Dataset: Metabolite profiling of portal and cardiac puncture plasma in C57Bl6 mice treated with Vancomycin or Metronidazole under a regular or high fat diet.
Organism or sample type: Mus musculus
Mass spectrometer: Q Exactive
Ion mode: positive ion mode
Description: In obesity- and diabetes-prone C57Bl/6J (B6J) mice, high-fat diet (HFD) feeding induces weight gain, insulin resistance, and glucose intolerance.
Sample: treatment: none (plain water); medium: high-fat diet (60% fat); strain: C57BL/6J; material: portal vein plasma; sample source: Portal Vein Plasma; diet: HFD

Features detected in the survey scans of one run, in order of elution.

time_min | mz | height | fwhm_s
1.80 | 207.137 | 3.9e5 | 2
1.80 | 333.152 | 3.7e5 | 2
1.80 | 639.866 | 3.3e5 | 9
1.80 | 133.100 | 3.2e5 | 2
1.80 | 522.325 | 3.1e5 | 2
1.80 | 256.153 | 9.6e5 | 7
1.80 | 423.239 | 8.1e5 | 4
1.80 | 322.183 | 5.5e5 | 2
1.80 | 491.282 | 4.8e5 | 3
1.80 | 355.146 | 4.5e5 | 2
1.80 | 336.199 | 3.8e5 | 2
1.80 | 131.533 | 3.4e5 | 1
1.80 | 290.157 | 3.4e5 | 2
1.80 | 159.964 | 3.3e5 | 3
1.80 | 111.080 | 3.0e5 | 2
1.81 | 222.057 | 9.5e5 | 3
1.81 | 107.085 | 6.3e5 | 4
1.81 | 163.074 | 4.8e5 | 2
1.81 | 369.187 | 3.2e5 | 2
1.81 | 362.178 | 3.0e5 | 5
1.81 | 157.085 | 2.2e6 | 5
1.81 | 135.080 | 2.1e6 | 4
1.81 | 223.132 | 1.4e6 | 5
1.81 | 225.147 | 1.4e6 | 4
1.81 | 437.191 | 1.2e6 | 3
1.81 | 427.191 | 1.1e6 | 2
1.81 | 281.172 | 9.1e5 | 4
1.81 | 260.184 | 8.7e5 | 4
1.81 | 175.096 | 8.1e5 | 4
1.81 | 397.198 | 7.3e5 | 1
1.81 | 295.115 | 5.7e5 | 2
1.81 | 487.287 | 4.3e5 | 2
1.81 | 370.105 | 3.8e5 | 1
1.81 | 330.197 | 3.8e5 | 4
1.81 | 246.132 | 2.9e5 | 2
1.81 | 272.147 | 2.9e5 | 3
1.81 | 278.194 | 2.0e6 | 2
1.81 | 245.173 | 1.8e6 | 3
1.81 | 283.150 | 1.2e6 | 3
1.81 | 369.222 | 1.1e6 | 3
1.81 | 405.209 | 7.6e5 | 4
1.81 | 260.148 | 6.9e5 | 3
1.81 | 254.137 | 5.9e5 | 5
1.81 | 285.092 | 5.9e5 | 3
1.81 | 83.085 | 5.7e5 | 5
1.81 | 392.298 | 4.3e5 | 2
1.81 | 262.199 | 3.8e5 | 3
1.81 | 408.255 | 3.1e5 | 2
1.81 | 217.103 | 3.0e5 | 2
1.82 | 281.136 | 2.4e6 | 4
1.82 | 460.266 | 2.1e6 | 4
1.82 | 265.142 | 5.4e5 | 2
1.82 | 73.544 | 5.1e5 | 2
1.82 | 202.114 | 4.7e5 | 2
1.82 | 345.224 | 4.6e5 | 3
1.82 | 413.176 | 4.0e5 | 3
1.82 | 209.176 | 3.3e5 | 1
1.82 | 270.176 | 2.4e5 | 2
1.82 | 316.181 | 2.0e5 | 6
1.82 | 227.163 | 9.6e5 | 4
1.82 | 198.184 | 9.4e5 | 4
1.82 | 191.142 | 3.4e5 | 3
1.82 | 70.994 | 3.1e5 | 1
1.83 | 244.189 | 2.2e6 | 4
1.83 | 267.157 | 1.0e6 | 5
1.83 | 270.168 | 6.1e5 | 5
1.83 | 81.069 | 4.4e5 | 1
1.83 | 209.153 | 5.8e5 | 4
1.83 | 86.096 | 5.0e5 | 1
1.83 | 282.168 | 4.2e5 | 3
1.84 | 408.220 | 2.0e6 | 3
1.84 | 387.189 | 1.0e6 | 2
1.84 | 78.802 | 9.5e5 | 3
1.84 | 425.250 | 8.5e5 | 3
1.84 | 286.163 | 8.3e5 | 4
1.84 | 547.344 | 7.5e5 | 2
1.84 | 208.168 | 6.6e5 | 3
1.84 | 301.162 | 6.6e5 | 7
1.84 | 314.202 | 6.3e5 | 3
1.84 | 167.106 | 5.2e5 | 3
1.84 | 161.080 | 2.9e5 | 2
1.84 | 569.325 | 2.7e5 | 2
1.84 | 529.334 | 1.3e6 | 3
1.84 | 462.276 | 1.2e6 | 3
1.84 | 248.184 | 8.2e5 | 4
1.84 | 371.180 | 6.9e5 | 4
1.84 | 193.121 | 4.9e5 | 5
1.84 | 279.157 | 4.3e5 | 5
1.84 | 207.100 | 3.1e5 | 9
1.85 | 295.149 | 2.4e6 | 3
1.85 | 211.132 | 1.3e6 | 6
1.85 | 394.204 | 1.1e6 | 3
1.85 | 331.209 | 1.0e6 | 4
1.85 | 228.122 | 6.3e5 | 6
1.85 | 273.183 | 5.8e5 | 2
1.85 | 564.370 | 5.5e5 | 3
1.85 | 391.193 | 4.2e5 | 3
1.85 | 480.210 | 3.5e5 | 2
1.85 | 313.199 | 2.6e6 | 6
1.85 | 373.183 | 2.1e6 | 4
1.85 | 151.075 | 1.9e6 | 2
1.85 | 478.194 | 1.6e6 | 6
1.85 | 359.167 | 1.1e6 | 5
1.85 | 231.148 | 6.0e5 | 3
1.85 | 282.028 | 5.1e5 | 2
1.85 | 143.069 | 4.6e5 | 3
1.85 | 279.193 | 3.7e5 | 3
1.85 | 73.264 | 3.3e5 | 2
1.85 | 494.188 | 3.3e5 | 2
1.85 | 323.182 | 3.1e5 | 1
1.85 | 231.158 | 2.7e6 | 3
1.85 | 188.127 | 2.2e6 | 3
1.85 | 179.106 | 8.8e5 | 3
1.85 | 129.054 | 6.9e5 | 3
1.85 | 317.194 | 6.6e5 | 3
1.85 | 480.277 | 6.1e5 | 4
1.85 | 151.111 | 6.1e5 | 3
1.85 | 515.319 | 4.9e5 | 3
1.85 | 235.131 | 3.9e5 | 5
1.85 | 300.187 | 3.6e5 | 5
1.85 | 277.141 | 3.3e5 | 2
1.85 | 556.526 | 3.1e5 | 4
1.85 | 394.223 | 2.8e5 | 2
1.86 | 361.219 | 8.5e5 | 5
1.86 | 147.064 | 4.7e5 | 2
1.86 | 420.219 | 4.1e5 | 2
1.86 | 133.100 | 3.8e5 | 2
1.86 | 377.178 | 2.8e5 | 2
1.86 | 524.236 | 2.8e5 | 3
1.86 | 341.191 | 2.4e6 | 3
1.86 | 239.126 | 1.2e6 | 9
1.86 | 242.137 | 1.2e6 | 5
1.86 | 243.194 | 9.8e5 | 5
1.86 | 139.111 | 5.8e5 | 2
1.86 | 391.267 | 3.0e5 | 2
1.87 | 304.210 | 2.3e6 | 3
1.87 | 197.116 | 1.8e6 | 4
1.87 | 299.183 | 1.7e6 | 8
1.87 | 364.267 | 1.4e6 | 3
1.87 | 269.127 | 9.5e5 | 3
1.87 | 442.202 | 7.9e5 | 3
1.87 | 157.121 | 7.1e5 | 5
1.87 | 325.115 | 7.1e5 | 4
1.87 | 625.261 | 7.1e5 | 4
1.87 | 345.152 | 6.3e5 | 3
1.87 | 479.198 | 5.2e5 | 3
1.87 | 447.292 | 5.0e5 | 1
1.87 | 214.106 | 4.6e5 | 4
1.87 | 192.137 | 4.1e5 | 2
1.87 | 101.059 | 3.5e5 | 2
1.87 | 217.142 | 3.2e5 | 5
1.87 | 266.174 | 2.6e5 | 2
1.87 | 482.195 | 2.6e5 | 2
1.87 | 114.091 | 2.5e5 | 3
1.87 | 137.059 | 2.0e6 | 2
1.87 | 310.059 | 1.4e6 | 4
1.87 | 429.282 | 6.0e5 | 3
1.87 | 356.130 | 5.4e5 | 3
1.87 | 75.176 | 3.9e5 | 2
1.87 | 237.991 | 2.6e5 | 3
1.88 | 190.106 | 1.5e6 | 2
1.88 | 244.153 | 1.5e6 | 4
1.88 | 250.163 | 1.2e6 | 3
1.88 | 242.145 | 1.1e6 | 3
1.88 | 333.188 | 6.9e5 | 3
1.88 | 380.189 | 6.7e5 | 3
1.88 | 163.074 | 5.8e5 | 2
1.88 | 151.096 | 5.7e5 | 4
1.88 | 111.043 | 5.6e5 | 3
1.88 | 519.313 | 5.0e5 | 3
1.88 | 332.241 | 4.9e5 | 1
1.88 | 311.219 | 4.0e5 | 2
1.88 | 115.038 | 3.8e5 | 2
1.88 | 205.121 | 3.6e5 | 2
1.88 | 541.295 | 3.6e5 | 2
1.88 | 129.090 | 3.4e5 | 2
1.88 | 309.166 | 2.9e5 | 3
1.88 | 272.147 | 2.6e5 | 2
1.88 | 357.152 | 2.5e5 | 1
1.88 | 501.303 | 1.6e6 | 3
1.88 | 183.101 | 1.5e6 | 7
1.88 | 279.017 | 1.5e6 | 4
1.88 | 144.981 | 9.0e5 | 2
1.88 | 171.148 | 8.7e5 | 3
1.88 | 237.111 | 8.6e5 | 3
1.88 | 492.210 | 7.9e5 | 3
1.88 | 350.324 | 7.5e5 | 2
1.88 | 165.090 | 7.2e5 | 5
1.88 | 364.339 | 7.0e5 | 3
1.88 | 483.292 | 6.6e5 | 3
1.88 | 286.171 | 6.6e5 | 3
1.88 | 255.120 | 6.4e5 | 4
1.88 | 536.340 | 6.0e5 | 3
1.88 | 146.979 | 3.8e5 | 2
1.88 | 347.313 | 3.4e5 | 2
1.88 | 272.184 | 3.0e5 | 2
1.88 | 254.145 | 2.7e5 | 7
1.88 | 383.202 | 2.6e5 | 1
1.88 | 219.100 | 2.5e5 | 2
1.89 | 267.119 | 1.0e6 | 2
1.89 | 347.204 | 9.3e5 | 3
1.89 | 71.794 | 8.0e5 | 2
1.89 | 415.266 | 6.7e5 | 3
1.89 | 343.149 | 6.5e5 | 1
1.89 | 487.287 | 6.2e5 | 3
1.89 | 599.246 | 6.1e5 | 3
1.89 | 191.163 | 5.8e5 | 2
1.89 | 251.162 | 5.8e5 | 5
1.89 | 333.297 | 4.0e5 | 1
1.89 | 469.276 | 3.7e5 | 3
1.89 | 311.123 | 3.3e5 | 4
1.89 | 440.308 | 3.3e5 | 2
1.89 | 159.964 | 3.0e5 | 5
1.89 | 442.248 | 2.7e5 | 3
1.89 | 220.059 | 2.5e5 | 2
1.89 | 141.054 | 2.8e6 | 5
1.89 | 225.111 | 2.6e6 | 4
1.89 | 155.106 | 1.8e6 | 14
1.89 | 137.095 | 1.3e6 | 11
1.89 | 288.179 | 1.0e6 | 7
1.89 | 459.256 | 1.0e6 | 4
1.89 | 121.064 | 7.5e5 | 4
1.89 | 181.085 | 6.0e5 | 5
1.89 | 433.276 | 5.6e5 | 2
1.89 | 249.204 | 5.2e5 | 2
1.89 | 226.106 | 5.1e5 | 2
1.89 | 71.085 | 5.0e5 | 2
1.89 | 419.261 | 4.7e5 | 3
1.89 | 283.173 | 2.7e5 | 2
1.89 | 113.059 | 2.2e6 | 5
1.89 | 152.078 | 2.1e6 | 1
1.89 | 219.121 | 1.2e6 | 3
1.89 | 149.059 | 1.0e6 | 3
1.89 | 473.272 | 9.0e5 | 3
1.89 | 258.205 | 8.9e5 | 2
1.89 | 445.240 | 8.1e5 | 6
1.89 | 595.251 | 6.0e5 | 3
1.89 | 352.318 | 5.1e5 | 2
1.89 | 508.308 | 4.4e5 | 1
1.89 | 452.246 | 4.0e5 | 2
1.89 | 127.111 | 3.0e5 | 4
1.90 | 358.146 | 1.3e6 | 2
1.90 | 401.250 | 1.1e6 | 2
1.90 | 261.204 | 9.3e5 | 3
1.90 | 319.282 | 6.9e5 | 2
1.90 | 376.209 | 6.3e5 | 2
1.90 | 427.230 | 5.7e5 | 3
1.90 | 100.075 | 5.6e5 | 3
1.90 | 344.277 | 4.7e5 | 1
1.90 | 391.281 | 3.8e5 | 2
1.90 | 455.260 | 3.6e5 | 4
1.90 | 491.282 | 3.0e5 | 2
1.90 | 70.010 | 2.7e5 | 2
1.90 | 209.077 | 1.8e6 | 2
1.90 | 336.308 | 1.3e6 | 2
1.90 | 441.245 | 9.9e5 | 4
1.90 | 158.153 | 9.5e5 | 2
1.90 | 260.148 | 8.9e5 | 3
1.90 | 297.204 | 7.1e5 | 3
1.90 | 431.225 | 6.7e5 | 5
1.90 | 74.096 | 6.0e5 | 4
1.90 | 221.116 | 4.9e5 | 1
1.90 | 93.069 | 3.4e5 | 5
1.90 | 299.137 | 3.1e5 | 3
1.90 | 377.213 | 2.7e5 | 1
1.90 | 223.168 | 2.6e5 | 4
1.91 | 105.069 | 2.1e6 | 2
1.91 | 125.059 | 1.3e6 | 3
1.91 | 631.271 | 1.1e6 | 3
1.91 | 359.204 | 9.5e5 | 4
1.91 | 133.064 | 9.3e5 | 2
1.91 | 413.214 | 7.7e5 | 3
1.91 | 387.235 | 7.2e5 | 3
1.91 | 211.095 | 7.2e5 | 5
1.91 | 373.219 | 5.7e5 | 4
1.91 | 611.245 | 3.7e5 | 2
1.91 | 399.198 | 3.6e5 | 3
1.91 | 385.183 | 3.2e5 | 3
1.91 | 376.230 | 2.9e5 | 2
1.91 | 81.069 | 1.8e6 | 2
1.91 | 237.147 | 1.5e6 | 2
1.91 | 118.064 | 1.2e6 | 5
1.91 | 346.165 | 9.4e5 | 2
1.91 | 303.178 | 8.1e5 | 4
1.91 | 258.168 | 7.5e5 | 2
1.91 | 191.106 | 5.8e5 | 4
1.91 | 331.173 | 5.3e5 | 3
1.91 | 613.261 | 3.9e5 | 1
1.91 | 403.193 | 3.9e5 | 5
1.91 | 101.023 | 3.0e5 | 2
1.91 | 229.178 | 2.9e5 | 3
1.92 | 283.188 | 2.6e6 | 2
1.92 | 257.137 | 1.8e6 | 5
1.92 | 79.054 | 9.8e5 | 3
1.92 | 386.140 | 9.0e5 | 2
1.92 | 408.366 | 7.5e5 | 2
1.92 | 345.188 | 7.1e5 | 2
1.92 | 166.085 | 5.9e5 | 1
1.92 | 233.173 | 5.4e5 | 2
1.92 | 97.064 | 5.3e5 | 3
1.92 | 109.064 | 5.3e5 | 2
1.92 | 251.126 | 5.0e5 | 5
1.92 | 422.381 | 4.8e5 | 2
1.92 | 210.111 | 4.6e5 | 4
1.92 | 336.323 | 3.8e5 | 1
1.92 | 389.151 | 2.8e6 | 2
1.92 | 315.131 | 2.4e6 | 4
1.92 | 294.189 | 2.4e6 | 2
1.92 | 234.132 | 2.4e6 | 3
1.92 | 248.148 | 2.3e6 | 2
1.92 | 195.101 | 2.2e6 | 5
1.92 | 139.075 | 2.1e6 | 3
1.92 | 177.090 | 1.6e6 | 6
1.92 | 209.116 | 1.3e6 | 4
1.92 | 402.085 | 1.3e6 | 2
1.92 | 784.659 | 1.2e6 | 2
1.92 | 247.189 | 1.1e6 | 2
1.92 | 306.189 | 9.9e5 | 2
1.92 | 583.251 | 9.7e5 | 2
1.92 | 708.445 | 8.2e5 | 3
1.92 | 299.145 | 7.0e5 | 2
1.92 | 394.350 | 5.7e5 | 2
1.92 | 149.095 | 5.4e5 | 3
1.92 | 438.376 | 5.3e5 | 2
1.92 | 645.287 | 4.7e5 | 2
1.92 | 452.392 | 4.5e5 | 2
1.92 | 109.101 | 4.4e5 | 1
1.92 | 270.205 | 4.1e5 | 2
1.92 | 193.158 | 3.8e5 | 2
1.92 | 259.138 | 3.8e5 | 2
1.92 | 229.106 | 3.6e5 | 3
1.92 | 111.080 | 3.5e5 | 5
1.92 | 159.966 | 3.5e5 | 3
1.92 | 86.096 | 3.4e5 | 2
1.92 | 132.101 | 3.1e5 | 5
1.92 | 400.156 | 3.0e5 | 3
1.92 | 338.252 | 1.8e5 | 1
1.93 | 263.147 | 2.8e6 | 3
1.93 | 153.090 | 2.7e6 | 8
1.93 | 76.272 | 2.1e6 | 2
1.93 | 214.179 | 2.0e6 | 2
1.93 | 280.173 | 2.0e6 | 2
1.93 | 313.160 | 2.0e6 | 2
1.93 | 480.275 | 1.9e6 | 2
1.93 | 253.142 | 1.9e6 | 8
1.93 | 244.189 | 1.9e6 | 2
1.93 | 559.171 | 1.7e6 | 2
1.93 | 668.453 | 1.5e6 | 3
1.93 | 301.116 | 1.4e6 | 2
1.93 | 226.179 | 1.4e6 | 2
1.93 | 167.069 | 1.3e6 | 5
1.93 | 700.566 | 1.2e6 | 2
1.93 | 344.094 | 1.1e6 | 2
1.93 | 76.271 | 1.1e6 | 2
1.93 | 205.106 | 9.5e5 | 2
1.93 | 333.142 | 9.4e5 | 2
1.93 | 215.163 | 9.3e5 | 2
1.93 | 302.230 | 9.0e5 | 3
1.93 | 261.158 | 9.0e5 | 2
1.93 | 380.334 | 8.7e5 | 2
1.93 | 127.075 | 8.6e5 | 6
1.93 | 211.168 | 7.1e5 | 2
1.93 | 285.129 | 7.0e5 | 2
1.93 | 76.384 | 6.8e5 | 2
1.93 | 755.553 | 6.7e5 | 2
1.93 | 782.643 | 6.1e5 | 2
1.93 | 508.205 | 5.7e5 | 2
1.93 | 424.360 | 5.5e5 | 2
1.93 | 167.046 | 5.1e5 | 2
1.93 | 716.560 | 4.9e5 | 1
1.93 | 242.210 | 4.9e5 | 2
1.93 | 181.121 | 4.4e5 | 3
1.93 | 190.143 | 4.2e5 | 5
1.93 | 358.109 | 4.2e5 | 2
1.93 | 278.158 | 4.0e5 | 3
1.93 | 734.571 | 3.9e5 | 1
1.93 | 390.135 | 3.9e5 | 2
1.93 | 360.161 | 3.8e5 | 1
1.93 | 757.631 | 3.7e5 | 2
1.93 | 76.382 | 3.2e5 | 2
1.93 | 462.265 | 3.2e5 | 2
1.93 | 718.577 | 3.0e5 | 2
1.93 | 783.585 | 3.0e5 | 1
1.93 | 282.277 | 2.9e5 | 1
1.93 | 143.106 | 1.8e5 | 3
1.93 | 498.286 | 1.6e6 | 3
1.93 | 394.220 | 1.3e6 | 3
1.93 | 347.219 | 8.9e5 | 2
1.93 | 410.324 | 4.8e5 | 2
1.93 | 256.225 | 4.7e5 | 2
1.93 | 353.230 | 4.5e5 | 2
1.93 | 344.130 | 4.2e5 | 2
1.93 | 171.064 | 4.1e5 | 1
1.93 | 738.527 | 3.4e5 | 2
1.93 | 266.158 | 3.4e5 | 2
1.93 | 417.182 | 5.5e5 | 2
1.93 | 361.137 | 5.5e5 | 3
1.93 | 249.132 | 4.4e5 | 2
1.93 | 287.194 | 4.0e5 | 3
1.93 | 256.189 | 3.1e5 | 2
